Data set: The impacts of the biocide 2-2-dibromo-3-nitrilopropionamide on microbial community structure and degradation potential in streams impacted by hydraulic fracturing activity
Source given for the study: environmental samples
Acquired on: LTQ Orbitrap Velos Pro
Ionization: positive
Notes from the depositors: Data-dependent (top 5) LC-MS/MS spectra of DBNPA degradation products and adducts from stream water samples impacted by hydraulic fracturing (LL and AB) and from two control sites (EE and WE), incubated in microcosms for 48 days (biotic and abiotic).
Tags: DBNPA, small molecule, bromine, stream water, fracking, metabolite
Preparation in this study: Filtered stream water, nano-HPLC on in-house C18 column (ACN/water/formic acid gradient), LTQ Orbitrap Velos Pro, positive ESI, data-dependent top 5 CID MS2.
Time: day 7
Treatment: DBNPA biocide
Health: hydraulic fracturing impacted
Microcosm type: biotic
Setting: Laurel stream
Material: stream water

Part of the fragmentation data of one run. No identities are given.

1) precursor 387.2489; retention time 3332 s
mz,intensity
210.1489,3
227.1755,4
228.1594,4
242.1750,3
337.2121,46
355.2227,32
369.2381,100

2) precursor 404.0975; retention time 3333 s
mz,intensity
338.2153,6
339.2181,11
340.2208,15
359.0591,4
369.2385,6
370.2421,25
371.2445,86
372.2469,100
385.2600,3
386.0831,4
386.2638,4

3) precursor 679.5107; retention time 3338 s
mz,intensity
209.1665,10
210.1505,5
226.1931,5
326.2827,11
336.2306,19
337.2148,5
435.3364,35
436.3208,10
436.3389,9
452.3630,22
453.3463,7
453.3672,5
552.4521,4
562.3997,13
563.4043,4
569.4791,5
643.4957,11
644.4996,5
661.5063,84
662.5095,41
663.5131,7
679.5160,100

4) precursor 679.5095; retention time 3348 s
mz,intensity
209.1658,10
210.1498,5
226.1923,5
326.2816,11
336.2295,20
337.2138,5
435.3350,37
436.3193,10
436.3377,9
452.3615,24
453.3445,7
453.3658,5
552.4499,4
562.3979,13
563.4023,5
569.4771,6
643.4937,12
644.4973,6
661.5041,90
662.5073,45
663.5109,8
679.5136,100

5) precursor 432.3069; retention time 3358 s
mz,intensity
320.9192,5
335.0043,4
386.0876,15
387.0906,100
387.1804,25
396.0499,10
414.0633,12
414.0786,13

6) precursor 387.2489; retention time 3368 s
mz,intensity
338.2158,21
355.2239,3
356.2263,25
369.2382,7
370.2419,100

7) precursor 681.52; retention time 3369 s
mz,intensity
209.1653,5
326.2808,3
327.2844,3
336.2287,7
337.2321,7
435.3339,12
436.3373,23
437.3203,4
452.3604,4
453.3640,7
454.3471,4
553.4521,4
563.4003,6
644.4952,6
662.5054,100
663.5086,29
681.5187,46

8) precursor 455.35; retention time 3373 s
mz,intensity
209.1651,20
210.1491,6
210.1683,19
211.1523,5
226.1915,7
227.1950,7
327.2840,3
336.2285,8
337.2318,21
418.3261,7
436.3365,100
437.3395,16
455.3498,28

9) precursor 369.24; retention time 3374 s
mz,intensity
210.1490,11
227.1755,4
228.1595,5
242.1751,7
337.2122,100
350.0661,15
351.0693,51

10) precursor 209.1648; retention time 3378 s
mz,intensity
83.0855,4
96.0808,5
100.1121,96
110.0600,10
127.0867,69
139.0867,100
192.1384,7

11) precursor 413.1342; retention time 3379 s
mz,intensity
368.0765,14
369.0800,100
396.0696,15
396.1275,10

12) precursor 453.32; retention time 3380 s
mz,intensity
209.1653,19
210.1493,7
226.1918,11
336.2287,21
417.3235,5
435.3338,100
436.3373,15

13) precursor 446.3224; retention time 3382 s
mz,intensity
111.9279,4
159.9272,4
200.9441,3
210.1486,5
227.1711,4
274.9198,4
288.0601,6
320.0851,8
354.9478,4
384.0720,20
402.0449,13
402.1943,9
403.1119,5
415.1228,100
429.0725,8
429.2859,19
430.0600,6

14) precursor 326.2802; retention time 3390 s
mz,intensity
100.1121,6
182.1539,8
182.1904,5
192.1383,4
199.2169,7
209.1649,100
210.1489,94
227.1755,41
308.2697,94
309.2542,6
309.2726,4

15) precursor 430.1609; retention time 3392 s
mz,intensity
208.9529,4
318.9224,9
319.9252,4
320.9188,17
342.0184,4
368.0768,19
385.1032,100
385.2426,15
412.2151,4

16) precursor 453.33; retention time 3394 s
mz,intensity
209.1653,13
210.1493,4
226.1918,6
336.2287,13
417.3233,3
435.3337,100

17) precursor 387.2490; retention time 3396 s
mz,intensity
210.1489,4
227.1755,4
228.1594,4
242.1751,4
337.2121,48
355.2228,32
369.2381,100

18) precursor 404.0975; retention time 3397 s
mz,intensity
285.2060,6
337.2089,3
338.2158,7
339.2180,8
340.2206,16
359.0593,6
370.2415,17
371.2444,66
372.2468,100
386.2643,4

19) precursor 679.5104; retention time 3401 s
mz,intensity
209.1666,8
210.1506,4
226.1932,4
309.2561,3
326.2828,10
336.2307,17
337.2149,5
435.3365,31
436.3206,10
452.3632,20
453.3465,7
552.4525,4
562.4000,12
563.4042,3
569.4792,5
643.4960,12
644.4997,4
661.5065,100
662.5097,41
663.5137,6
679.5162,80

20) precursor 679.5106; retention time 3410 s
mz,intensity
209.1665,8
210.1505,4
226.1931,4
326.2827,9
336.2306,15
337.2149,4
435.3364,31
436.3205,9
436.3384,7
452.3630,18
453.3462,7
552.4519,4
562.3998,11
563.4041,4
569.4791,5
643.4958,10
644.4995,4
661.5062,100
662.5093,50
663.5131,7
679.5159,56

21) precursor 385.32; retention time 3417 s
mz,intensity
234.1780,4
334.7277,18
335.2291,7
353.2074,5
367.0926,4
368.0766,100

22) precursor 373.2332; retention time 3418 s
mz,intensity
229.1951,4
246.2217,7
247.2057,16
264.2323,21
308.1856,4
309.1890,5
337.2122,25
340.2118,16
341.2152,16
355.2227,100
355.2749,10

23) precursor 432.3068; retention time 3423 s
mz,intensity
209.1650,3
210.9503,6
318.9230,4
320.9195,22
321.9228,3
322.9164,15
333.1999,4
386.0870,10
387.0907,100
396.0522,3
414.0614,10
414.2311,5

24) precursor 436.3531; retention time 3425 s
mz,intensity
182.1549,4
209.1660,33
210.1500,22
210.1693,4
226.1925,51
227.1960,5
228.1606,7
309.2552,4
335.2461,8
336.2298,100
337.2332,19
417.3246,41
418.3278,10

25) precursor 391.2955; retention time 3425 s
mz,intensity
264.2323,11
373.2850,100
374.2885,39

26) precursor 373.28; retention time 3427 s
mz,intensity
177.1274,4
229.1951,19
246.2217,31
247.2056,72
264.2322,100
289.2274,4
291.2066,4
303.2067,6
305.2222,3
337.2122,32
341.2153,3
355.2227,95
355.2746,44
373.2849,8

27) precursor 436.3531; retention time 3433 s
mz,intensity
209.1649,16
210.1489,12
210.1682,18
211.1523,14
226.1914,34
227.1949,35
228.1596,3
228.1980,5
229.1627,3
310.2574,3
327.2838,4
336.2281,34
337.2316,100
338.2343,41
418.3257,45
419.3285,21

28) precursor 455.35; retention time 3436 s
mz,intensity
209.1650,19
210.1489,5
210.1682,18
211.1522,5
226.1914,7
227.1948,6
327.2837,3
336.2283,7
337.2316,19
418.3259,7
436.3362,100
437.3391,16
455.3497,18

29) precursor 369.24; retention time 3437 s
mz,intensity
210.1490,11
227.1755,4
228.1594,5
242.1751,6
337.2122,100
350.0660,23
351.0692,69

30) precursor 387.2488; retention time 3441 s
mz,intensity
337.2112,3
338.2156,18
355.2240,4
356.2262,27
369.2383,10
370.2419,100

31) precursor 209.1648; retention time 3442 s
mz,intensity
82.0651,3
83.0855,5
96.0807,6
100.1121,89
110.0600,9
127.0867,60
139.0867,100
192.1383,7
209.1649,3

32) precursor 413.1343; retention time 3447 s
mz,intensity
368.0766,9
369.0800,100
396.0700,14
396.1270,11

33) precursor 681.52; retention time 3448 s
mz,intensity
209.1653,5
326.2809,4
327.2843,4
336.2288,8
337.2321,8
435.3340,12
436.3373,24
437.3205,4
452.3604,4
453.3641,9
454.3472,4
553.4524,5
563.4005,6
570.4791,3
644.4953,7
662.5056,100
663.5088,31
681.5187,71

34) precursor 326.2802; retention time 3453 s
mz,intensity
100.1120,7
182.1541,10
182.1905,3
199.2168,7
209.1649,100
210.1489,99
227.1754,47
308.2203,4
308.2697,99
309.2539,4

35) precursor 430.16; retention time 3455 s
mz,intensity
368.0763,12
369.2380,9
370.2418,4
385.1031,100
385.2428,15
397.2701,9
398.2732,9
402.0611,4
412.0431,5
413.0537,8

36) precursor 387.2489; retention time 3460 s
mz,intensity
210.1490,5
227.1755,5
228.1595,5
242.1751,4
337.2122,52
355.2229,32
369.2382,100

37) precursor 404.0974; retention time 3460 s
mz,intensity
338.2154,6
339.2179,12
340.2207,14
359.0605,6
369.2374,6
370.2421,19
371.2445,76
372.2468,100
376.2959,17
385.2619,4
386.2659,3

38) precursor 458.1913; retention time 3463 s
mz,intensity
133.0021,4
173.8492,4
209.1642,4
210.1686,6
229.1787,6
245.2021,7
343.3065,4
350.0667,14
355.2561,8
356.2413,18
368.0750,5
378.2844,8
385.1028,8
392.1941,4
413.0811,6
413.1343,59
431.1041,7
437.3391,17
439.3451,100
440.0069,9
440.1245,24
440.3127,10

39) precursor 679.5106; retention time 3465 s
mz,intensity
209.1664,10
210.1504,5
226.1930,4
326.2826,11
336.2305,18
337.2148,5
435.3362,35
436.3205,10
436.3390,8
452.3629,22
453.3459,7
453.3672,5
552.4517,4
562.3995,12
563.4038,4
569.4788,5
643.4955,12
644.4991,5
661.5061,80
662.5093,42
663.5131,7
679.5157,100

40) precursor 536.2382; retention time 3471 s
mz,intensity
177.0679,9
233.0939,5
233.1384,5
241.0840,11
251.1047,34
269.0710,9
269.1152,7
307.1312,6
315.0762,5
325.1414,34
333.0871,7
343.1075,10
361.1179,19
368.0768,13
417.1446,22
435.1547,17
436.3169,5
491.1812,100
517.0667,56
517.4103,7
518.0699,40
519.0731,7

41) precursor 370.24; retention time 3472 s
mz,intensity
210.1490,4
211.1523,5
229.1627,3
243.1785,4
337.2122,17
338.2156,100
352.0714,46

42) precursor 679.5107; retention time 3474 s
mz,intensity
209.1665,10
210.1505,5
226.1931,5
326.2827,11
336.2306,20
337.2149,5
435.3364,37
436.3208,11
436.3390,9
452.3630,24
453.3463,7
453.3672,5
552.4521,4
562.3997,13
563.4038,5
569.4790,6
643.4958,13
644.4995,5
661.5063,90
662.5095,46
663.5132,8
679.5159,100

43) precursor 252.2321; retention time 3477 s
mz,intensity
81.0699,11
91.0542,8
93.0698,11
95.0856,21
107.0856,11
109.1012,16
119.0856,13
120.0237,7
121.1012,79
123.1170,13
133.1013,33
135.1169,88
147.1169,53
149.1325,35
151.1118,13
161.1326,28
165.1274,24
175.1481,18
217.1951,100
234.2219,8
235.2056,38
243.0656,6

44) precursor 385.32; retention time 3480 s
mz,intensity
234.1775,5
334.7276,14
335.2294,5
350.0655,3
367.0925,4
368.0766,100

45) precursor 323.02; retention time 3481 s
mz,intensity
213.0546,5
251.0339,9
295.0237,10
304.0241,100
305.0276,26
323.0186,9

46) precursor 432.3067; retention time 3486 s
mz,intensity
320.9186,7
322.9167,4
386.0870,13
387.0907,100
396.0510,5
414.0799,16
418.0860,5

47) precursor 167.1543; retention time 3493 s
mz,intensity
69.0463,4
70.0586,3
77.9786,4
82.1179,3
96.0809,4
111.0920,4
120.0238,7
122.0963,24
124.1123,15
125.1069,4
125.1203,5
126.1278,49
134.9131,4
137.1070,5
138.1153,10
139.1231,100
150.1273,6
152.1305,5
167.1543,7

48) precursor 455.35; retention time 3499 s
mz,intensity
209.1650,19
210.1490,5
210.1682,19
211.1522,4
226.1914,7
227.1949,6
327.2838,3
336.2283,7
337.2316,20
418.3260,7
436.3362,100
437.3392,16
455.3496,21

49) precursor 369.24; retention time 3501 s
mz,intensity
210.1489,11
227.1755,4
228.1594,5
242.1750,5
337.2121,100
350.0660,30
351.0692,85

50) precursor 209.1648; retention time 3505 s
mz,intensity
83.0855,4
84.0807,3
96.0807,6
100.1121,90
110.0600,11
127.0867,68
139.0866,100
192.1383,8
209.1649,3

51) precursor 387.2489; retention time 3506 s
mz,intensity
120.0236,8
337.2114,4
338.2155,19
355.2234,4
356.2263,24
364.7184,4
369.2385,14
370.0934,3
370.2419,100

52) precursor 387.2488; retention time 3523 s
mz,intensity
227.1756,4
228.1595,3
242.1751,3
337.2122,41
355.2229,32
369.0801,3
369.2383,100

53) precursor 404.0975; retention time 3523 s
mz,intensity
120.0236,9
337.2100,3
338.2155,6
339.2188,13
340.2214,9
359.0584,8
360.0499,4
369.2389,5
370.2419,17
371.2444,100
372.2473,85
385.2612,4
386.2360,5

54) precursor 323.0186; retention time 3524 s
mz,intensity
223.0388,5
251.0338,45
252.0371,3
295.0236,59
296.0271,4
305.0275,38
306.0294,3
323.0186,100

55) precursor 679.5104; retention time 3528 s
mz,intensity
209.1664,10
210.1504,5
226.1930,5
326.2825,11
336.2305,19
337.2147,5
435.3362,34
436.3207,10
436.3390,9
452.3628,21
453.3460,7
453.3671,5
552.4517,4
562.3994,12
563.4038,4
569.4788,5
643.4955,11
644.4991,5
661.5060,75
662.5093,41
663.5129,7
679.5157,100

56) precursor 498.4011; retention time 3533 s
mz,intensity
216.1233,15
284.6838,9
291.1937,9
298.2015,4
391.7437,100
392.2455,48
392.7469,12
432.7832,5
454.3471,3

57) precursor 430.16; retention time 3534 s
mz,intensity
120.0237,5
318.9233,4
320.9183,4
368.0760,15
385.1031,100
385.2429,11
402.0610,4
412.0442,6
413.0493,3
413.0781,4

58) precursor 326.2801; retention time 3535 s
mz,intensity
100.1120,9
120.0236,4
182.1540,10
182.1903,4
199.2168,5
209.1649,100
210.1489,98
227.1754,50
294.2057,4
308.2697,86
309.1802,3
309.2538,4

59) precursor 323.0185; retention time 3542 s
mz,intensity
251.0340,20
295.0238,27
304.0240,100
305.0275,21
323.0186,29

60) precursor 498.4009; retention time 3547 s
mz,intensity
131.1363,4
137.9065,4
142.0929,3
162.0320,3
223.0955,4
233.0541,3
244.0325,4
284.6844,11
291.1944,6
304.0183,4
341.3270,4
341.3372,3
367.1933,4
391.7453,61
453.3456,100
461.2232,5
464.5475,4
470.0443,4
482.0566,4
489.1915,4

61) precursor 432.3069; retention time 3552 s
mz,intensity
320.9196,8
322.9167,5
386.0865,13
387.0907,100
396.0497,4
414.0799,17

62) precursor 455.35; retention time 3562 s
mz,intensity
209.1650,19
210.1489,6
210.1682,19
211.1522,5
226.1914,7
227.1948,7
327.2838,4
336.2283,8
337.2316,22
418.3260,7
436.3362,100
437.3391,12
455.3495,50

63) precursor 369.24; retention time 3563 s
mz,intensity
210.1489,7
228.1594,3
242.1751,4
337.2122,67
350.0661,31
351.0692,100
